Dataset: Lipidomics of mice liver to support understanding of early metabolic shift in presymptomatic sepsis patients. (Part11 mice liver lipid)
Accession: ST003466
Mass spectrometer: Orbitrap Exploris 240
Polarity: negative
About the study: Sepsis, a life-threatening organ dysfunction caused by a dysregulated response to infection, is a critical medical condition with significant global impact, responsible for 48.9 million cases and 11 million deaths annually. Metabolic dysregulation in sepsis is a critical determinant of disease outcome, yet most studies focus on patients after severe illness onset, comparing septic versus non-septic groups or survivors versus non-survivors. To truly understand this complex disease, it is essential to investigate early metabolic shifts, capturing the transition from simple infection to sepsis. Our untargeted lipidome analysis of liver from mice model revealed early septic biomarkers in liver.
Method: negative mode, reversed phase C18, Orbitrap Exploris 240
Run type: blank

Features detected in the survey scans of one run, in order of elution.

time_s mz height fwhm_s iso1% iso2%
415 253.960 2.5e4 5 - -
416 851.628 4.7e4 9 - -
416 348.984 2.7e4 5 - -
417 418.072 2.6e4 27 - -
417 341.913 3.4e4 15 - -
418 496.103 3.4e4 11 - -
418 206.855 2.7e4 21 - -
418 385.879 2.6e4 6 - -
419 393.172 2.9e4 7 - -
419 656.808 2.7e4 5 - -
419 918.613 2.5e4 9 - -
419 310.859 2.9e4 17 - -
419 572.851 2.9e4 37 - -
420 260.983 2.7e4 13 - -
420 336.931 2.6e4 30 - -
421 764.781 3.6e4 25 - -
421 616.839 3.5e4 19 - -
421 220.845 2.6e4 11 - -
421 311.875 2.5e4 14 - -
421 758.765 2.4e4 9 - -
422 222.028 2.5e4 16 - -
423 544.840 2.8e4 22 - -
423 322.905 2.6e4 11 - -
423 500.845 3.3e4 7 - -
423 246.965 3.0e4 19 - -
423 340.203 2.5e4 15 - -
424 328.904 2.6e4 6 - -
425 310.905 2.7e4 15 - -
425 728.812 3.3e4 21 - -
425 656.808 2.6e4 5 - -
426 622.790 3.1e4 7 - -
426 225.799 2.8e4 17 - -
426 391.887 2.7e4 4 - -
427 526.848 2.7e4 13 - -
427 362.935 4.0e4 33 - -
427 630.805 3.4e4 9 - -
428 593.122 3.1e4 13 - -
429 440.909 2.9e4 15 - -
429 384.861 2.5e4 9 - -
429 269.933 3.1e4 10 - -
429 324.942 3.1e4 37 - -
429 587.836 3.0e4 28 - -
429 206.855 2.7e4 13 - -
429 290.873 2.5e4 10 - -
429 463.896 2.5e4 7 - -
431 306.859 3.1e4 31 - -
431 324.882 3.1e4 78 - -
432 790.782 2.8e4 15 - -
432 842.796 2.8e4 5 - -
432 476.852 2.4e4 22 - -
433 564.829 3.8e4 19 - -
433 718.787 3.6e4 20 - -
433 557.816 3.3e4 39 - -
433 690.780 3.2e4 7 - -
433 436.817 2.8e4 23 - -
433 503.141 2.5e4 3 - -
434 317.892 3.2e4 15 - -
435 441.892 3.3e4 55 - -
435 301.863 2.6e4 8 - -
435 241.947 2.5e4 5 - -
435 241.824 2.5e4 5 - -
435 462.879 4.2e4 31 - -
435 780.761 3.0e4 25 - -
435 562.817 2.7e4 13 - -
435 535.289 2.7e4 5 - -
436 760.764 2.4e4 5 - -
437 684.826 3.6e4 34 - -
437 774.745 2.6e4 29 - -
437 244.849 2.6e4 16 - -
437 391.888 2.5e4 9 - -
438 310.905 3.5e4 13 - -
439 384.935 2.5e4 13 - -
440 582.809 2.5e4 5 - -
441 234.761 2.6e4 28 - -
441 432.857 3.5e4 25 - -
441 568.832 2.8e4 29 - -
441 493.111 2.5e4 3 - -
442 318.852 2.7e4 7 - -
442 584.806 2.5e4 9 - -
442 374.846 2.5e4 7 - -
443 306.858 2.9e4 21 - -
443 402.884 3.1e4 10 - -
443 216.937 2.5e4 13 - -
444 312.172 3.3e4 25 - -
444 222.842 2.5e4 14 - -
445 690.843 3.4e4 9 - -
445 618.786 2.8e4 5 - -
445 339.916 4.5e4 17 - -
445 362.940 3.1e4 11 - -
445 418.071 2.6e4 8 - -
445 312.857 2.5e4 7 - -
446 326.188 3.7e4 20 - -
446 429.877 3.2e4 23 - -
446 427.858 2.9e4 15 - -
446 572.790 2.5e4 18 - -
446 716.779 2.5e4 12 - -
447 225.799 4.3e4 7 - -
447 361.889 3.9e4 21 - -
447 433.871 3.5e4 9 - -
447 758.765 3.5e4 13 - -
